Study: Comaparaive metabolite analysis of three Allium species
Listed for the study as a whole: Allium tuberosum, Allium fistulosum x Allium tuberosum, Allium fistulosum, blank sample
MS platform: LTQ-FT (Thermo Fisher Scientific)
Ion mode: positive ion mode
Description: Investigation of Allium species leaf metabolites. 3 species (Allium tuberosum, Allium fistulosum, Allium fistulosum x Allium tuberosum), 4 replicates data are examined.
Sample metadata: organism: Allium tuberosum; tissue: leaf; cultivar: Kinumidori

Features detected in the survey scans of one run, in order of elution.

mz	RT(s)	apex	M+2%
507.280	1296	9.1e4	-
403.123	1304	1.2e5	-
235.181	1307	2.5e5	-
977.503	1309	9.1e4	-
395.191	1315	8.1e5	-
412.218	1315	1.7e5	-
449.110	1315	1.4e5	-
537.291	1320	2.0e5	-
235.181	1323	2.5e5	-
452.064	1327	2.2e5	-
374.145	1327	1.7e5	-
713.229	1327	1.0e5	-
624.303	1330	1.4e5	-
235.180	1337	2.4e5	-
477.233	1349	5.7e5	-
531.153	1349	1.6e5	-
494.260	1349	1.1e5	-
235.181	1350	2.4e5	-
405.176	1350	1.9e5	-
235.181	1357	2.4e5	-
224.012	1357	8.9e4	-
375.238	1362	2.4e5	-
1106.548	1364	1.6e5	-
756.006	1364	1.1e5	-
178.035	1369	8.6e4	-
235.181	1376	2.3e5	-
419.191	1376	2.0e5	-
459.222	1379	1.0e5	-
235.180	1383	2.3e5	-
378.036	1388	2.5e5	-
409.207	1392	1.0e5	-
810.106	1401	4.0e5	-
809.856	1401	2.6e5	-
235.181	1401	2.5e5	-
235.181	1408	2.4e5	-
235.180	1412	2.2e5	-
224.012	1415	1.1e5	-
459.223	1424	2.6e5	-
224.012	1424	9.5e4	-
224.012	1427	1.2e5	-
969.399	1431	3.8e5	14
235.180	1431	2.4e5	-
461.238	1435	3.0e5	-
515.158	1435	1.5e5	-
478.265	1435	9.3e4	-
491.176	1440	2.3e5	-
609.291	1445	9.2e4	-
235.180	1449	2.7e5	-
969.399	1453	1.2e5	-
515.157	1454	1.8e5	-
461.238	1456	5.0e5	-
235.181	1456	2.5e5	-
224.012	1456	1.2e5	-
224.012	1466	1.2e5	-
241.074	1466	8.8e4	-
235.181	1480	2.6e5	-
463.254	1483	1.1e5	-
599.226	1483	9.0e4	-
224.012	1485	1.2e5	-
454.113	1489	1.2e5	-
609.291	1489	9.0e4	-
559.184	1496	9.8e4	-
224.012	1503	1.1e5	-
241.074	1503	1.0e5	-
563.140	1505	4.0e5	-
580.166	1505	1.4e5	-
224.012	1512	1.3e5	-
241.074	1523	1.2e5	-
235.180	1527	2.7e5	-
1069.796	1527	2.4e5	-
224.012	1527	1.3e5	-
241.074	1541	1.1e5	-
951.387	1548	1.7e5	-
235.180	1552	3.3e5	-
563.140	1563	9.8e4	-
807.345	1572	1.6e5	-
471.186	1577	1.3e5	-
235.180	1581	3.3e5	-
378.035	1584	3.6e5	-
235.181	1586	3.1e5	-
508.090	1588	1.1e5	-
807.345	1593	5.6e5	11
241.075	1593	9.4e4	-
437.238	1602	1.1e5	-
235.181	1612	3.1e5	-
235.180	1615	3.1e5	-
241.074	1618	1.4e5	-
235.180	1627	3.2e5	-
235.180	1634	3.4e5	-
235.180	1642	3.4e5	-
378.036	1646	2.9e5	-
241.074	1652	1.5e5	-
1103.103	1659	9.1e4	-
241.075	1664	1.4e5	-
378.036	1668	3.5e5	-
235.181	1677	2.9e5	-
789.334	1677	2.6e5	-
235.180	1682	3.2e5	-
235.180	1692	3.2e5	-
235.180	1704	3.2e5	-
235.181	1714	3.0e5	-
487.217	1716	3.6e5	-
241.074	1721	1.9e5	-
241.074	1728	1.8e5	-
235.180	1735	3.4e5	-
241.074	1735	1.7e5	-
589.321	1744	9.5e4	-
235.181	1751	2.9e5	-
235.180	1755	3.2e5	-
315.093	1755	1.3e5	-
235.181	1760	2.9e5	-
235.181	1772	3.5e5	-
241.074	1777	2.0e5	-
235.180	1779	3.2e5	-
241.075	1783	1.7e5	-
315.094	1783	1.4e5	-
204.051	1786	1.6e5	-
757.385	1788	7.8e5	-
811.305	1788	5.5e5	8
784.345	1788	4.6e5	-
595.250	1788	4.2e5	-
1189.493	1788	2.8e5	-
774.412	1788	2.5e5	-
973.941	1788	1.4e5	-
258.088	1788	1.4e5	-
474.142	1789	6.9e5	-
163.025	1789	5.2e5	-
204.051	1789	2.1e5	-
447.182	1789	1.9e5	-
325.042	1789	1.1e5	-
999.509	1789	8.6e4	-
235.180	1795	3.0e5	-
618.020	1795	8.9e4	-
378.036	1802	3.2e5	-
224.012	1802	9.4e4	-
235.180	1805	3.0e5	-
241.074	1809	2.0e5	-
224.012	1815	8.8e4	-
235.180	1824	3.3e5	-
282.101	1827	9.2e4	-
282.101	1838	9.9e4	-
241.075	1840	2.0e5	-
241.075	1849	2.5e5	-
235.180	1856	3.3e5	-
241.074	1878	2.4e5	-
241.075	1881	2.1e5	-
235.181	1883	3.0e5	-
235.180	1887	3.2e5	-
235.180	1892	3.3e5	-
241.074	1894	2.4e5	13
378.036	1896	3.4e5	-
241.074	1900	2.5e5	-
282.101	1902	9.9e4	-
224.012	1903	9.6e4	-
601.158	1905	1.8e5	-
564.265	1905	1.1e5	-
393.103	1905	8.7e4	-
163.024	1914	1.2e5	-
523.238	1915	2.4e5	-
241.075	1915	2.0e5	-
577.158	1915	1.6e5	-
505.228	1915	8.9e4	-
163.025	1917	1.6e5	-
204.051	1917	9.3e4	-
235.180	1919	3.2e5	-
235.180	1925	2.9e5	-
241.075	1927	2.3e5	-
235.181	1929	3.0e5	-
224.012	1929	9.5e4	-
315.094	1934	2.2e5	-
163.025	1937	1.1e5	-
811.419	1947	2.4e5	-
235.180	1949	3.5e5	-
241.074	1949	2.4e5	-
224.012	1951	1.0e5	-
241.074	1958	2.6e5	-
235.180	1962	3.2e5	-
224.012	1966	1.1e5	-
224.012	1971	1.0e5	-
1028.092	1973	1.1e5	-
235.180	1985	3.5e5	-
241.074	1985	2.7e5	-
1027.841	1985	1.2e5	-
378.036	1987	3.6e5	-
1027.591	1987	1.3e5	-
241.075	1989	2.5e5	-
224.012	1997	1.3e5	-
378.036	1999	3.3e5	-
235.180	1999	3.2e5	-
282.101	2001	1.2e5	-
235.181	2007	3.2e5	-
235.180	2012	3.3e5	-
810.416	2020	6.4e5	-
235.180	2020	3.6e5	-
609.291	2020	1.2e5	-
810.399	2020	1.0e5	-
315.093	2024	3.3e5	-
1046.578	2024	1.0e5	-
224.012	2026	1.2e5	-
241.075	2028	2.8e5	-
